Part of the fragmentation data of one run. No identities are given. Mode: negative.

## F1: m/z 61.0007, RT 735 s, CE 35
60.9918 (100%)

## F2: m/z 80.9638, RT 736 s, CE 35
64.0180 (5%)
65.0133 (17%)
78.9579 (5%)
80.9639 (100%)

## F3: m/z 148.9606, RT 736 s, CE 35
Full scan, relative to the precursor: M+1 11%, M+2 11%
74.9925 (56%)
75.9933 (2%)
148.9608 (100%)

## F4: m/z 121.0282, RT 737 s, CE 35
65.0133 (28%)
65.0157 (13%)
65.9972 (27%)
93.0332 (76%)
94.9917 (28%)
104.8458 (15%)
121.0282 (100%)

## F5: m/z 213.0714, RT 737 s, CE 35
63.9612 (47%)
64.9690 (100%)
65.9683 (7%)
66.9648 (4%)
92.0493 (15%)
93.0526 (16%)
136.0427 (14%)
137.0461 (7%)
141.0004 (16%)
142.0040 (24%)
146.0962 (5%)
147.0997 (32%)
148.1122 (6%)
149.1154 (53%)
156.0115 (8%)
157.0150 (11%)

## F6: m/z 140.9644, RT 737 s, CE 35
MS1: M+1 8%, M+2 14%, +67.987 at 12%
63.9612 (5%)
74.9925 (100%)

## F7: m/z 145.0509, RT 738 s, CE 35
77.0133 (13%)
78.0550 (6%)
78.9711 (7%)
79.0075 (5%)
79.0499 (6%)
83.0490 (12%)
100.9246 (8%)
107.9138 (7%)
118.0399 (100%)
128.1275 (7%)
145.0508 (52%)

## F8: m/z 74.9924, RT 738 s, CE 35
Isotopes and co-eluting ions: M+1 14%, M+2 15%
74.9925 (100%)

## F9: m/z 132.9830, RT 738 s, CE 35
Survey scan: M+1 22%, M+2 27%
65.0133 (1%)
74.9925 (9%)
91.0288 (1%)
93.0001 (2%)
106.0398 (1%)
132.9832 (100%)

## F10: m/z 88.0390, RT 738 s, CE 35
75.9750 (14%)
76.0143 (11%)
88.0392 (100%)

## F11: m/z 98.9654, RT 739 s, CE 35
54.2381 (52%)
58.5566 (58%)
70.6365 (79%)
72.2914 (69%)
72.3354 (60%)
82.9528 (100%)
84.2699 (62%)
93.6200 (60%)
94.1460 (58%)

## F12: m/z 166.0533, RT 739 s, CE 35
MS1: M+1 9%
74.9925 (2%)
79.9561 (45%)
80.9639 (4%)
90.0085 (1%)
122.0318 (2%)
124.0506 (1%)
166.0535 (100%)

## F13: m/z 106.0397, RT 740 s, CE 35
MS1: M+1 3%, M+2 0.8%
57.9351 (1%)
59.9953 (2%)
64.0180 (10%)
65.0132 (17%)
69.9266 (1%)
106.0398 (100%)

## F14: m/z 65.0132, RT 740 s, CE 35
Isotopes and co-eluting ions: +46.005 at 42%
64.0054 (3%)
64.9690 (1%)
65.0132 (100%)

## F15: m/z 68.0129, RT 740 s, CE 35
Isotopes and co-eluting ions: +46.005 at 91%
50.0024 (39%)
65.9973 (3%)
66.1182 (1%)
68.0129 (100%)

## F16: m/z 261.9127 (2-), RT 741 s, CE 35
60.9919 (10%)
63.5537 (11%)
74.9925 (30%)
215.9368 (13%)
222.9429 (17%)
223.4433 (12%)
224.9416 (12%)
225.4428 (16%)
231.9489 (21%)
235.4332 (13%)
235.9329 (36%)
236.4334 (21%)
244.9385 (22%)
245.4398 (17%)
248.9233 (28%)
249.4247 (10%)
257.9286 (100%)
258.4286 (42%)
261.9129 (76%)
270.4102 (10%)
270.9187 (62%)
271.4184 (22%)

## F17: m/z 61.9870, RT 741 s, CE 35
61.9871 (100%)
61.9951 (21%)

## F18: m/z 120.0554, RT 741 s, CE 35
61.9870 (7%)
65.0133 (2%)
69.8931 (2%)
79.0288 (3%)
106.9940 (2%)
120.0555 (100%)

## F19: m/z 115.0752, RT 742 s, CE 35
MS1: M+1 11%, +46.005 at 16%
54.9985 (4%)
71.0126 (16%)
71.0489 (11%)
73.0394 (14%)
74.9925 (44%)
115.0752 (100%)

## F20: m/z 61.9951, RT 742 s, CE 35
61.9871 (100%)
61.9951 (21%)

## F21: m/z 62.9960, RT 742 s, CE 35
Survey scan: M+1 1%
62.9961 (100%)

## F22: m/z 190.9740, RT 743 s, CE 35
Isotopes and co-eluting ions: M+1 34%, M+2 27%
74.9926 (1%)
90.9701 (2%)
132.9833 (2%)
150.9583 (2%)
164.9385 (6%)
190.9741 (100%)

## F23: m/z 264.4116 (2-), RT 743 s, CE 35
215.9371 (38%)
216.4375 (56%)
216.9361 (35%)
218.6459 (25%)
224.9421 (65%)
225.4426 (100%)
225.9417 (60%)
228.9268 (21%)
229.4270 (28%)
237.9320 (70%)
238.4324 (60%)
238.9310 (42%)
238.9482 (27%)
250.9089 (15%)
250.9216 (45%)
251.4227 (66%)
251.9211 (58%)
259.9266 (17%)
260.4275 (19%)
264.4112 (20%)
290.9219 (59%)
308.9325 (28%)

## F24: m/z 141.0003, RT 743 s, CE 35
63.9612 (6%)
74.9925 (100%)
141.0003 (4%)

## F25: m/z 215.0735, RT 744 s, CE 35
64.9690 (1%)
65.9570 (13%)
66.9648 (21%)
74.9925 (3%)
92.0492 (3%)
93.0527 (4%)
132.9834 (4%)
138.0385 (4%)
139.0418 (2%)
142.9964 (4%)
143.9998 (5%)
144.0079 (5%)
147.0998 (9%)
148.9608 (18%)
149.1154 (13%)
158.0072 (2%)
159.0107 (3%)
174.9403 (5%)
188.9540 (3%)
192.9509 (3%)
192.9714 (1%)
215.0735 (100%)

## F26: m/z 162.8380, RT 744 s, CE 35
52.9593 (11%)
82.0398 (22%)
120.1401 (13%)
121.0508 (100%)
136.0504 (22%)

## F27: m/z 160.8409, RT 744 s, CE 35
80.9156 (100%)
94.9629 (22%)
99.0438 (26%)
101.0231 (28%)
143.0338 (26%)

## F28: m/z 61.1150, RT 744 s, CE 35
60.9918 (100%)

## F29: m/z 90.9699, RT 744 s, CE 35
50.0023 (2%)
54.9791 (1%)
59.9660 (1%)
74.9895 (7%)
88.0477 (1%)
88.0695 (1%)
90.9701 (100%)

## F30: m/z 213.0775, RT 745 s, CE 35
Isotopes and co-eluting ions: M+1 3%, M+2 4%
63.9612 (10%)
64.9690 (21%)
65.9684 (2%)
66.9649 (1%)
92.0493 (3%)
93.0526 (3%)
94.0368 (1%)
136.0427 (3%)
137.0461 (2%)
141.0005 (4%)
142.0041 (5%)
146.0965 (1%)
147.0998 (8%)
148.1120 (2%)
149.1155 (13%)
156.0116 (2%)
157.0153 (2%)
213.0779 (100%)

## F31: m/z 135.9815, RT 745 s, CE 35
63.9612 (5%)
76.9900 (9%)
96.0315 (6%)
109.0395 (6%)
118.0396 (7%)
133.9840 (12%)
135.9816 (100%)

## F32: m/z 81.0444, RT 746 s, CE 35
64.0180 (3%)
65.0132 (17%)
78.9578 (16%)
81.0445 (100%)

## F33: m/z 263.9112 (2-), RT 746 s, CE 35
74.9926 (19%)
202.9472 (31%)
215.9367 (65%)
216.4374 (26%)
217.0213 (16%)
217.0346 (28%)
224.9422 (100%)
224.9533 (15%)
225.4429 (41%)
228.9267 (16%)
237.9205 (24%)
237.9324 (68%)
238.4329 (28%)
246.9377 (16%)
250.4123 (24%)
250.9106 (26%)
250.9229 (83%)
251.4223 (25%)
259.4286 (20%)
259.9272 (32%)
263.9116 (24%)
281.9209 (16%)

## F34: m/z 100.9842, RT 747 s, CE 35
56.9946 (46%)
57.0332 (13%)
58.0287 (32%)
60.9919 (17%)
74.9925 (100%)

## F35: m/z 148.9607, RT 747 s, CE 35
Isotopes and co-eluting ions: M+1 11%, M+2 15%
74.9925 (56%)
75.9932 (1%)
90.9322 (1%)
90.9700 (1%)
148.9608 (100%)

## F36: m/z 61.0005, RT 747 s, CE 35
60.9918 (100%)

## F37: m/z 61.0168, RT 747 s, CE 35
60.9918 (100%)

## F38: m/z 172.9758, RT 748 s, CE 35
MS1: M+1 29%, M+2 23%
65.0132 (2%)
74.9926 (52%)
90.9701 (14%)
132.0556 (4%)
132.9833 (100%)
133.9839 (5%)
146.0350 (3%)
154.9464 (28%)
172.9760 (86%)

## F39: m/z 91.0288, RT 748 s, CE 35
50.0024 (19%)
59.9661 (11%)
67.0103 (7%)
74.9895 (100%)
91.0289 (86%)

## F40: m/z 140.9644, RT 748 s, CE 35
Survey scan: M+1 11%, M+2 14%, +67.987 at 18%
63.9613 (5%)
74.9925 (100%)

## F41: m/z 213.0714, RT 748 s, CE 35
63.9612 (48%)
64.9690 (100%)
65.9685 (7%)
66.9648 (3%)
92.0493 (15%)
93.0333 (3%)
93.0527 (16%)
136.0428 (13%)
137.0464 (7%)
141.0005 (19%)
142.0042 (23%)
146.0965 (5%)
147.0998 (37%)
148.1122 (8%)
149.1154 (63%)
156.0115 (9%)
157.0152 (12%)

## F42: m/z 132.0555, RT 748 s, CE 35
65.0134 (11%)
67.0289 (61%)
74.9925 (54%)
81.0446 (16%)
88.0391 (15%)
91.0290 (100%)
93.0000 (7%)
105.0447 (28%)
129.8668 (6%)
132.0556 (82%)

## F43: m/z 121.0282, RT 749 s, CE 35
57.0653 (12%)
65.9972 (46%)
83.9268 (14%)
93.0333 (79%)
94.9917 (23%)
119.0465 (14%)
121.0283 (100%)

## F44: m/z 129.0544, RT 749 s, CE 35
53.0042 (69%)
54.0619 (85%)
64.0882 (100%)
75.9324 (86%)
76.0406 (87%)
85.0284 (91%)
100.9471 (82%)
119.0217 (85%)

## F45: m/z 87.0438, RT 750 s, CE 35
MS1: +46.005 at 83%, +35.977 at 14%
59.9080 (5%)
69.0944 (7%)
71.9564 (5%)
78.8843 (6%)
84.9006 (5%)
87.0439 (100%)

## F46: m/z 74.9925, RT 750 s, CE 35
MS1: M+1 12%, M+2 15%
74.9925 (100%)

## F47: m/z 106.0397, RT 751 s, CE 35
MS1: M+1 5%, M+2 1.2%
59.9952 (2%)
64.0180 (10%)
65.0132 (14%)
103.9190 (1%)
106.0398 (100%)

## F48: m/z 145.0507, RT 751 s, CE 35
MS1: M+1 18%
57.9091 (10%)
64.0181 (12%)
66.0809 (12%)
68.9053 (10%)
69.0309 (12%)
85.0229 (13%)
87.9275 (11%)
100.9245 (13%)
118.0398 (100%)
145.0509 (52%)

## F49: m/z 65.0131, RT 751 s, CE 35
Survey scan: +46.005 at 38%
52.6961 (1%)
59.7963 (1%)
65.0133 (100%)

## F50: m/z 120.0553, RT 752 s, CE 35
61.9870 (11%)
76.0934 (4%)
76.1024 (4%)
101.9256 (4%)
120.0555 (100%)

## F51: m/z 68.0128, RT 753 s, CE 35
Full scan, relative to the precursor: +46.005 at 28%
50.0024 (46%)
50.6938 (2%)
56.2599 (2%)
60.9354 (2%)
63.5502 (2%)
64.6684 (2%)
65.9973 (3%)
68.0129 (100%)

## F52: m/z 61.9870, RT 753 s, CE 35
61.9871 (100%)
61.9951 (21%)

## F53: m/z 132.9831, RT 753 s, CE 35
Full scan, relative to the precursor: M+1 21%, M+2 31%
65.0132 (1%)
74.9925 (8%)
93.0000 (3%)
106.0398 (1%)
132.9832 (100%)

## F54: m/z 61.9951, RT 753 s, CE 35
61.9871 (100%)
61.9951 (21%)

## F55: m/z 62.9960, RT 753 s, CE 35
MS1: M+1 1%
60.9919 (1%)
62.9961 (100%)

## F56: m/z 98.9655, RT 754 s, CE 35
57.0334 (95%)
58.9801 (100%)

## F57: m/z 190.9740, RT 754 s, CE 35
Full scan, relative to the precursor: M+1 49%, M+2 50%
74.9926 (1%)
90.9701 (2%)
132.9832 (3%)
150.9584 (2%)
164.9385 (6%)
172.9636 (1%)
190.9741 (100%)

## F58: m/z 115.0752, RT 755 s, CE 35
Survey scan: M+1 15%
71.0126 (20%)
71.0490 (19%)
73.0394 (14%)
74.9925 (49%)
97.9302 (5%)
104.9926 (6%)
115.0753 (100%)

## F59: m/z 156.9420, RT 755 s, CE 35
65.0132 (2%)
74.9925 (19%)
78.9722 (4%)
79.9799 (3%)
90.9701 (100%)
92.0493 (8%)
93.0526 (39%)
130.0399 (6%)
133.9840 (17%)
156.9424 (6%)

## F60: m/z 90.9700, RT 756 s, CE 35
50.0023 (1%)
59.9659 (1%)
69.8891 (1%)
69.9332 (1%)
74.9895 (8%)
90.9701 (100%)

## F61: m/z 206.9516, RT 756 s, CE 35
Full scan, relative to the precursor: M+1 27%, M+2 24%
74.9925 (2%)
119.0490 (1%)
132.9832 (7%)
148.9608 (1%)
188.9412 (1%)
206.9518 (100%)

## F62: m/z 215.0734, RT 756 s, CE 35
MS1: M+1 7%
64.9691 (1%)
65.9570 (10%)
66.9648 (21%)
74.9925 (3%)
92.0492 (3%)
93.0526 (4%)
132.9831 (3%)
138.0385 (3%)
139.0418 (2%)
142.9962 (4%)
143.9997 (5%)
144.0078 (4%)
147.0998 (9%)
148.9608 (18%)
149.1155 (12%)
158.0074 (1%)
159.0105 (3%)
171.0192 (1%)
174.9404 (5%)
188.9533 (2%)
192.9511 (4%)
215.0735 (100%)

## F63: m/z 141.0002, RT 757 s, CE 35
63.9612 (5%)
74.9925 (100%)
75.9932 (2%)
141.0004 (4%)

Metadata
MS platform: Q Exactive
Sample: method: HILIC negative mode DDA; run type: blank
Study: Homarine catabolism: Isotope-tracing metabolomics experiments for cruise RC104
